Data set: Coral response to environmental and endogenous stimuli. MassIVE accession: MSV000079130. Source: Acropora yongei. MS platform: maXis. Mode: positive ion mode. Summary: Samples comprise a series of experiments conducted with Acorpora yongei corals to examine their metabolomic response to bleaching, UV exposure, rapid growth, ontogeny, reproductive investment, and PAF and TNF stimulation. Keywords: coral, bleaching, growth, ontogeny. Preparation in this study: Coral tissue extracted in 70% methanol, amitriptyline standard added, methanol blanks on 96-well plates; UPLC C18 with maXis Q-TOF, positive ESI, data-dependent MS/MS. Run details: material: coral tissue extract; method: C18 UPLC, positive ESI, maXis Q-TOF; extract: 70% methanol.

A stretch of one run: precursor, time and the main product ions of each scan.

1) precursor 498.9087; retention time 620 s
107.966 5
144.932 4
156.141 6
158.967 100
159.973 11
160.815 3
160.974 4
191.024 4
202.052 4
226.952 53
227.959 14
228.957 4
230.930 5
232.931 4
295.945 6
296.911 4
362.231 4
406.894 4
414.306 3
438.251 4
476.957 4
497.253 4

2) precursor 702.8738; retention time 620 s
90.983 7
135.005 8
158.968 25
226.954 100
227.955 6
228.971 7
229.015 9
271.090 7
294.936 20
296.952 7
308.909 9
362.928 32
363.922 8
405.911 9
430.912 10
431.931 11
481.200 8
497.994 7
498.816 14
633.450 7
638.881 7
680.795 11

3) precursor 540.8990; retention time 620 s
129.989 9
135.003 22
158.962 12
174.940 10
200.806 11
200.954 100
201.958 10
221.980 11
226.954 17
244.984 8
270.985 12
270.990 10
298.917 9
311.260 10
344.925 11
348.185 13
363.137 14
368.886 8
380.963 8
391.192 8
488.852 8
537.645 10

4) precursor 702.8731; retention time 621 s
158.966 24
200.954 7
226.953 100
227.957 7
246.900 6
265.156 8
268.939 5
294.941 21
342.825 5
343.135 5
362.927 34
366.898 6
372.934 5
420.870 6
430.914 10
446.951 6
465.840 6
541.815 6
570.888 6
572.849 6
635.430 6
643.508 5

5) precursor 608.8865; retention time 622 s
135.006 27
200.954 100
201.964 12
202.985 12
226.954 18
242.925 11
265.957 9
268.944 11
270.984 37
277.150 13
282.272 7
310.920 8
325.054 9
336.929 26
338.964 10
379.926 9
434.883 8
497.382 7
578.876 8
580.773 7
605.476 7
606.436 9

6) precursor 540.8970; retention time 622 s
132.993 18
134.017 14
135.008 45
140.964 12
158.968 16
179.076 18
197.971 10
200.885 14
200.955 100
201.964 16
203.108 11
265.963 30
268.726 10
268.955 19
270.982 10
310.797 13
311.204 12
398.877 10
421.250 10
502.495 10
532.480 10
538.614 12

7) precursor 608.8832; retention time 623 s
129.989 11
135.002 11
158.964 10
197.976 10
200.954 100
201.079 7
226.952 21
242.925 9
265.961 10
293.208 8
298.937 9
318.925 10
320.869 13
331.884 8
336.926 29
337.849 7
339.190 8
355.069 9
366.904 8
454.839 8
497.393 8
520.800 7

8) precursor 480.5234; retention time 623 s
96.925 10
100.014 7
127.042 10
135.001 9
149.956 11
161.849 8
200.949 7
216.920 10
226.946 8
235.187 8
284.935 10
302.897 10
315.162 6
331.881 8
338.336 6
343.130 10
345.127 6
371.163 10
432.308 6
477.360 7
478.056 5
480.517 100

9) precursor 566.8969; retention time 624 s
90.977 5
135.004 5
158.964 71
159.971 7
160.973 13
176.972 7
225.055 7
226.952 100
227.958 25
236.139 5
243.940 6
270.975 6
282.280 5
298.909 8
298.933 6
335.161 5
366.911 5
376.290 8
392.923 7
412.839 6
452.815 5
544.873 5

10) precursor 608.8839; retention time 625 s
106.951 13
130.099 10
135.007 28
158.964 25
200.953 100
226.953 43
244.982 12
247.055 13
253.037 10
257.211 11
265.962 15
269.031 10
270.985 24
310.924 13
336.923 23
338.950 13
404.923 12
441.307 10
450.865 14
471.351 12
488.832 10
497.290 11

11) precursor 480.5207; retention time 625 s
135.009 90
158.961 82
226.955 75
228.234 69
230.062 56
252.885 41
256.257 100
257.265 84
270.980 66
278.980 72
298.922 90
302.141 54
342.263 46
343.129 57
344.240 75
345.115 49
347.189 72
351.213 31
360.976 57
366.400 92
372.159 87
478.803 49

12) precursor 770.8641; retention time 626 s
135.006 17
158.966 18
184.074 68
200.957 10
226.952 100
227.951 11
229.224 9
294.942 20
301.208 9
309.156 9
336.922 9
362.928 57
363.932 13
366.915 15
378.905 10
413.284 9
430.918 21
431.930 9
502.876 9
565.434 9
616.828 9
768.599 11

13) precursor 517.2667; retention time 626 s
108.965 15
132.996 18
135.005 14
140.958 13
150.136 13
158.966 48
179.059 15
226.952 40
242.931 14
242.962 14
243.938 16
245.107 15
268.950 14
295.143 15
311.132 17
312.879 13
355.286 13
385.183 14
487.249 21
488.223 26
488.296 13
517.262 100

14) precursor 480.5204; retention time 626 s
132.984 7
148.941 7
162.946 8
168.945 8
200.949 8
206.036 7
216.922 7
226.943 5
230.934 8
231.926 5
285.298 3
309.152 7
344.842 5
362.802 7
372.179 7
379.219 6
414.256 5
439.312 5
442.395 5
476.768 5
477.407 2
480.514 100

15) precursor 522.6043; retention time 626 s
158.965 22
162.947 9
177.070 8
179.032 11
200.963 16
226.951 12
252.879 9
271.981 11
285.187 9
318.203 13
319.188 11
336.928 8
355.290 9
358.301 8
393.224 8
417.974 11
464.550 8
480.521 10
481.516 8
486.248 10
520.257 11
522.600 100

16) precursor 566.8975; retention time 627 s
90.990 8
135.014 8
158.966 72
159.964 5
200.957 11
207.140 6
213.056 8
216.929 5
225.109 8
226.954 100
227.954 7
230.933 7
234.930 6
248.986 6
362.915 5
362.946 7
390.859 6
474.394 5
524.220 7
526.318 6
564.351 6
564.389 6

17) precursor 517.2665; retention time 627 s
107.968 24
128.960 41
135.005 35
158.966 100
175.954 30
178.094 35
179.109 33
227.948 30
241.039 27
243.953 28
245.980 28
270.981 34
311.139 26
363.298 30
381.279 24
440.806 27
444.822 24
487.248 34
488.244 29
489.250 23
515.245 46
515.354 35

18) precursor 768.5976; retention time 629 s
125.002 6
135.007 7
158.966 10
184.077 58
185.083 5
226.953 100
240.925 5
243.934 6
294.940 18
311.936 5
336.926 5
362.924 31
387.306 5
404.923 6
420.884 5
430.913 17
437.178 5
488.898 7
498.905 15
498.982 6
634.754 5
765.477 7

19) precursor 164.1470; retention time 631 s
94.072 8
95.071 6
107.074 7
108.084 10
120.067 7
120.082 33
121.089 12
122.062 8
134.098 60
135.106 100
136.108 8
137.108 7
145.083 7
148.003 4
148.113 32
149.121 28
150.126 7
153.079 7
162.137 6
164.145 21

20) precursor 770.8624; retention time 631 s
125.002 10
158.965 15
184.074 41
185.078 22
200.954 11
226.952 100
226.988 9
228.959 9
294.943 19
296.934 10
362.926 49
363.925 12
370.886 9
395.908 8
418.214 8
428.912 10
430.916 25
431.922 11
465.223 10
641.148 9
705.527 10
767.589 9

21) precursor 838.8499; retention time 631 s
135.002 11
158.967 26
163.038 15
197.981 13
200.951 15
226.952 86
270.980 13
294.943 17
326.910 12
350.274 14
362.925 69
379.916 11
429.939 12
430.913 100
431.932 14
432.917 14
469.935 16
498.903 32
566.891 21
567.917 13
634.891 13
702.854 13

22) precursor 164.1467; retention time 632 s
94.063 6
104.050 6
107.074 8
107.093 8
109.077 4
119.077 8
120.082 30
121.086 10
122.098 7
131.075 10
132.078 10
133.072 7
134.097 54
135.106 100
135.899 5
136.106 17
136.845 4
140.064 8
146.086 8
148.113 21
149.121 18
157.191 7

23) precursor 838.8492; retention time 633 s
135.058 10
158.966 16
159.965 9
174.945 9
203.070 10
226.952 76
294.939 43
362.928 69
430.917 100
431.929 11
432.916 9
454.894 10
470.902 10
495.291 9
498.904 45
508.232 11
566.895 14
587.823 12
610.296 10
616.897 10
631.150 10
634.883 15

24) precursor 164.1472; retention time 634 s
104.058 8
105.072 9
106.064 9
108.084 8
115.053 9
119.072 11
120.084 8
121.105 7
122.089 16
132.081 17
132.105 7
133.088 10
134.099 68
134.146 9
135.106 100
136.109 9
146.098 11
147.087 8
148.114 26
148.139 8
149.118 36
164.149 21

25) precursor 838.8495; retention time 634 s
158.963 23
226.953 53
244.967 12
256.988 14
294.935 35
336.935 18
362.927 55
381.295 11
408.902 11
430.915 100
431.931 12
432.903 15
498.896 28
499.908 12
502.889 11
565.852 12
566.885 18
569.930 13
634.816 12
634.908 12
657.805 15
742.771 14

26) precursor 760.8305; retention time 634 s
135.005 14
158.967 16
216.921 32
226.951 100
228.959 14
279.147 14
284.918 12
285.924 19
294.928 13
336.940 14
337.933 12
352.897 22
401.942 13
415.127 12
420.881 22
422.902 13
430.926 13
433.268 12
476.013 12
485.183 12
561.858 15
728.457 12

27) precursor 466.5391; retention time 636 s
129.989 100
135.007 44
158.962 66
163.084 52
171.060 63
209.081 32
226.959 59
240.864 20
265.963 56
270.313 55
270.975 37
271.319 57
292.262 41
329.250 28
355.077 74
355.201 86
386.169 32
405.213 30
431.799 25
450.182 39
462.070 44
464.302 21

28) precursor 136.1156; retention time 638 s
91.061 4
92.048 6
93.050 5
93.072 6
94.071 9
103.058 6
103.065 5
104.056 5
106.068 28
107.064 6
107.079 8
108.082 5
109.094 6
120.083 42
121.058 4
121.091 100
122.093 18
124.078 5
125.073 5
132.082 7
134.099 16
136.114 20

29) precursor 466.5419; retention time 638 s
158.966 18
159.966 7
171.003 8
173.055 11
197.979 8
205.052 9
207.069 13
214.247 11
218.945 9
226.962 11
230.930 7
243.282 8
270.317 8
325.204 8
329.164 10
353.279 9
400.320 9
401.241 8
446.336 11
447.257 8
464.324 12
466.536 100

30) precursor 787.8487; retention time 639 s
158.962 36
226.950 100
228.972 17
239.131 16
243.942 18
257.078 17
270.987 17
294.947 19
311.021 19
378.911 29
379.074 21
379.914 30
380.958 17
447.904 27
457.824 17
466.849 16
488.860 16
534.864 25
645.815 16
728.823 17
731.500 23
785.653 17

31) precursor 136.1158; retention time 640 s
49.012 4
91.042 5
92.057 5
93.059 5
94.071 6
104.054 4
105.068 7
106.067 20
107.074 6
118.070 5
119.066 7
119.072 4
119.079 8
120.081 68
121.091 100
121.112 6
122.091 18
133.083 5
134.099 26
136.113 42

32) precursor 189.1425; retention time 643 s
107.085 7
119.065 11
134.098 100
135.102 15
147.094 13
148.117 12
149.120 60
159.088 13
159.186 6
160.106 17
173.115 12
174.106 4
174.138 14
189.141 13

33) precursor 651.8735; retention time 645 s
135.009 25
158.969 28
197.978 14
200.961 14
226.954 100
243.940 29
244.976 22
299.157 16
309.983 13
310.901 15
311.927 14
315.222 18
320.858 15
322.979 16
369.195 14
376.894 13
485.942 15
584.398 15
598.842 16
618.828 13
648.554 14
649.357 15

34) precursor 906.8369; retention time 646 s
158.966 32
226.952 66
227.963 13
263.127 13
294.946 22
362.928 64
430.913 100
431.936 15
432.979 14
469.909 13
498.903 58
499.899 14
500.953 13
502.893 15
559.007 18
566.892 41
571.878 13
594.048 16
634.878 26
635.893 17
693.855 15
726.780 14

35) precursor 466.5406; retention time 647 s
129.988 13
135.003 16
158.967 11
200.957 15
213.097 10
226.949 21
232.933 10
271.305 10
298.912 10
328.217 7
330.905 9
336.303 9
351.171 8
355.143 10
356.889 8
408.270 8
410.118 9
417.018 8
417.750 13
431.851 8
463.280 12
466.537 100

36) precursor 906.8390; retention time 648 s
160.969 15
226.954 91
243.956 17
294.934 30
336.943 13
349.660 17
362.927 100
430.916 97
431.922 38
477.360 11
498.903 89
504.878 13
505.857 12
566.901 26
589.861 12
631.761 13
634.890 19
660.769 12
702.850 11
706.316 13
770.862 13
838.951 17

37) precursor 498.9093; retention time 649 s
90.983 7
116.052 4
135.004 5
137.005 6
158.966 100
159.974 4
162.021 5
162.053 5
217.107 4
226.953 75
227.952 12
230.924 5
235.000 5
294.948 5
298.924 6
366.897 4
460.257 3
464.738 4
465.236 5
495.561 6
496.567 4
497.277 5

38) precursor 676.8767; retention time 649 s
135.003 10
158.960 9
200.954 100
201.955 8
216.923 10
226.953 14
227.961 10
265.969 9
268.939 8
270.976 10
276.936 9
313.087 10
336.930 50
337.936 9
339.167 8
339.963 9
406.964 11
442.898 10
450.891 9
466.907 8
514.903 11
534.471 10

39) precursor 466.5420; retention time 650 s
90.979 80
129.988 56
135.002 24
158.966 84
168.059 62
190.935 92
216.923 61
226.959 83
242.291 61
265.972 66
270.329 41
282.317 42
295.157 42
301.070 39
319.198 100
357.153 41
364.859 69
379.160 51
390.309 73
399.324 35
413.138 77

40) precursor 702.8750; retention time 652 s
135.002 5
149.084 6
158.964 26
200.954 12
220.100 6
226.904 5
226.952 100
227.965 7
288.882 8
294.938 25
362.925 40
364.937 7
366.106 5
393.199 6
405.925 5
430.913 7
432.935 5
433.018 5
567.470 6
626.443 7
645.494 6
700.550 6

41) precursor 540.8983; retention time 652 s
123.040 20
129.990 20
131.992 17
132.970 19
134.019 15
135.007 44
158.965 28
178.854 17
198.976 24
200.954 100
201.957 18
226.955 14
287.196 15
311.297 17
336.920 25
356.247 15
371.173 16
496.380 18
509.785 22
538.587 16
539.229 17
539.280 17

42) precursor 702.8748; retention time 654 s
158.964 17
161.934 4
200.949 4
226.952 100
227.954 6
242.924 5
265.963 5
287.133 5
294.938 15
298.978 5
349.142 5
362.925 38
363.926 4
364.931 4
408.089 5
430.910 16
475.830 4
524.812 5
566.867 4
570.932 5
671.900 5
700.940 6

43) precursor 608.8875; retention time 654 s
132.991 7
135.006 12
158.967 15
175.047 7
197.970 7
200.953 100
215.141 7
226.952 21
227.956 7
265.963 17
266.960 7
270.973 20
271.980 7
307.178 10
336.929 14
362.934 7
370.882 9
538.820 8
574.356 9
604.861 9
606.354 7
606.678 7

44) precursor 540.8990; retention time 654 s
129.993 24
132.989 16
135.005 43
158.966 21
181.853 12
197.035 15
200.954 100
201.954 12
202.960 11
226.954 33
270.975 21
322.270 8
322.899 14
326.040 10
333.204 14
336.916 15
357.239 16
378.924 10
403.031 10
488.841 10
537.602 12
539.341 8

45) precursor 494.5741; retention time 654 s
123.043 37
134.042 38
135.007 44
158.967 100
197.981 25
200.949 32
242.289 26
242.910 69
274.181 34
287.197 36
303.225 31
312.827 32
339.167 24
347.245 33
357.136 29
363.025 27
364.251 32
385.163 30
390.316 23
470.837 23
491.074 39
492.533 55

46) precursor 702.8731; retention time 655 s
158.965 22
159.033 5
165.100 5
170.125 4
226.953 100
227.959 9
228.957 7
294.942 18
336.931 5
362.925 34
363.931 6
369.080 4
383.904 4
430.911 17
431.919 6
433.997 4
555.551 5
566.790 5
569.360 5
635.478 5
660.820 4
700.373 4

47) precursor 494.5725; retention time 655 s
132.994 9
135.006 19
158.966 9
197.080 5
226.952 10
230.045 7
242.283 10
243.947 7
249.118 8
270.320 6
282.291 6
288.149 6
301.209 5
354.421 6
357.140 5
358.151 5
438.291 4
455.302 7
490.348 4
492.549 6
492.925 3
494.566 100

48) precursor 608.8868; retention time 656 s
51.981 13
133.067 10
135.005 36
158.964 12
178.128 10
200.954 100
200.992 10
201.958 11
226.950 42
227.961 15
249.159 11
265.960 13
270.976 24
319.156 11
331.899 11
334.940 10
336.928 24
376.867 21
378.917 11
446.911 12
534.841 10
606.856 13

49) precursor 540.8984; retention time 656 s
119.091 10
129.991 7
135.006 26
155.112 9
174.961 8
200.954 100
221.970 7
247.090 8
270.978 9
271.968 7
281.008 8
282.294 8
337.155 10
366.896 11
371.174 8
393.256 9
442.852 9
461.270 9
496.351 9
538.358 8
538.626 9
539.319 10

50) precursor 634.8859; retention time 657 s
158.964 24
163.947 4
226.953 100
227.954 6
228.954 4
231.932 3
267.982 5
270.975 4
279.097 4
292.912 4
294.940 6
295.862 4
296.945 3
351.227 4
361.250 4
362.922 6
414.844 4
598.404 6
600.167 4
621.796 4
632.547 4
633.142 4

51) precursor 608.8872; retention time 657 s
112.078 11
129.995 14
135.006 25
135.051 10
158.968 11
200.953 100
226.957 18
230.957 8
243.947 9
265.967 9
266.967 10
270.981 15
298.916 9
310.900 8
336.927 31
347.123 9
353.197 8
362.935 8
404.916 9
498.397 8
533.350 11
606.428 9

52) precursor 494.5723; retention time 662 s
108.873 25
135.003 73
158.967 50
183.062 18
188.919 36
220.945 24
239.087 26
242.283 100
263.123 32
265.135 26
270.306 29
277.135 21
313.873 36
357.139 41
357.198 24
397.802 27
437.249 37
466.855 26
480.049 27
486.946 22
491.250 33
491.943 20

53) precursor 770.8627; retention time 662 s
135.004 8
158.966 15
184.074 28
200.954 6
226.952 100
227.956 10
228.956 8
270.974 6
294.942 31
362.926 76
363.933 16
364.923 8
430.913 43
432.928 8
436.866 8
498.893 17
500.910 7
544.883 7
590.812 7
622.758 6
628.901 8
692.813 7

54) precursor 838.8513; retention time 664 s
150.126 6
156.098 7
158.965 9
163.036 7
226.953 49
230.924 7
294.939 26
299.150 7
362.926 56
363.934 13
430.916 100
430.988 7
431.916 9
472.895 7
494.565 8
498.898 17
513.950 6
566.891 14
567.886 6
568.880 12
634.870 7
682.798 6

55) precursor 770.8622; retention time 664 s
151.130 8
158.966 21
184.073 21
184.109 7
226.953 100
228.963 7
271.978 8
291.044 7
294.940 35
295.940 7
311.006 7
362.927 98
363.925 8
399.066 7
430.914 53
431.914 16
432.921 7
434.084 8
434.901 9
499.912 7
566.900 8
722.913 9

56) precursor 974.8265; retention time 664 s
135.005 14
158.965 26
185.947 15
226.957 23
257.965 19
265.979 20
362.922 26
429.964 13
430.909 100
430.953 23
445.977 14
498.899 74
520.867 13
565.804 15
566.894 27
634.881 41
702.863 34
770.861 16
790.893 16
806.257 16
830.819 13
843.782 13

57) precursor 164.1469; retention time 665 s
90.125 7
91.053 9
94.065 9
104.052 9
107.070 10
108.069 11
114.033 8
119.075 12
120.081 46
121.089 8
122.100 12
124.076 10
132.073 8
133.092 12
134.098 77
135.106 100
136.107 28
148.111 35
149.121 26
150.119 10
162.132 10
164.144 19

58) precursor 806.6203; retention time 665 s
129.988 12
158.964 27
200.950 11
226.948 33
265.968 19
270.988 13
296.941 13
327.937 12
362.927 17
398.928 14
404.918 17
407.018 13
430.915 13
465.196 14
498.898 18
514.890 11
533.939 12
558.778 12
596.303 13
640.858 12
776.811 13
806.612 100

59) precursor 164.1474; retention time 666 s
91.060 12
107.070 11
108.081 10
115.051 13
119.084 12
120.082 53
121.088 12
134.099 98
135.105 100
135.910 6
135.945 5
136.050 5
136.109 33
136.882 7
148.115 47
149.120 27
150.124 16
153.079 16
164.145 57

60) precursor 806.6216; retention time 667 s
218.921 13
226.954 43
227.964 10
242.930 16
264.941 9
294.945 12
401.942 8
430.917 13
434.852 9
448.945 12
469.957 10
476.864 9
477.364 9
488.811 9
517.444 8
533.649 8
568.847 12
634.870 13
703.858 9
737.514 10
803.609 10
806.615 100

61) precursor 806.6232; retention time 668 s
197.979 17
226.953 80
242.921 16
265.972 18
294.945 21
310.932 13
362.927 11
372.877 12
377.345 13
395.919 15
401.939 12
430.904 24
465.205 15
498.899 16
506.205 15
514.888 11
542.251 12
566.889 11
634.856 20
665.410 13
738.502 12
806.614 100

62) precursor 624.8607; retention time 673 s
135.005 23
149.019 14
158.966 29
200.954 46
202.997 14
216.926 48
218.920 23
226.954 100
227.958 20
230.933 17
249.196 13
259.999 20
270.983 17
283.989 16
336.931 14
349.202 14
352.898 20
353.099 14
434.891 18
502.876 14
609.869 15
622.382 14

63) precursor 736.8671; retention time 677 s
135.000 12
158.966 17
180.072 17
200.954 12
226.952 100
242.921 12
243.943 22
254.956 12
265.963 23
270.974 13
286.974 18
294.941 26
329.243 13
362.930 18
366.899 15
378.908 22
391.925 12
406.891 15
430.909 11
431.907 13
447.903 13
666.565 20
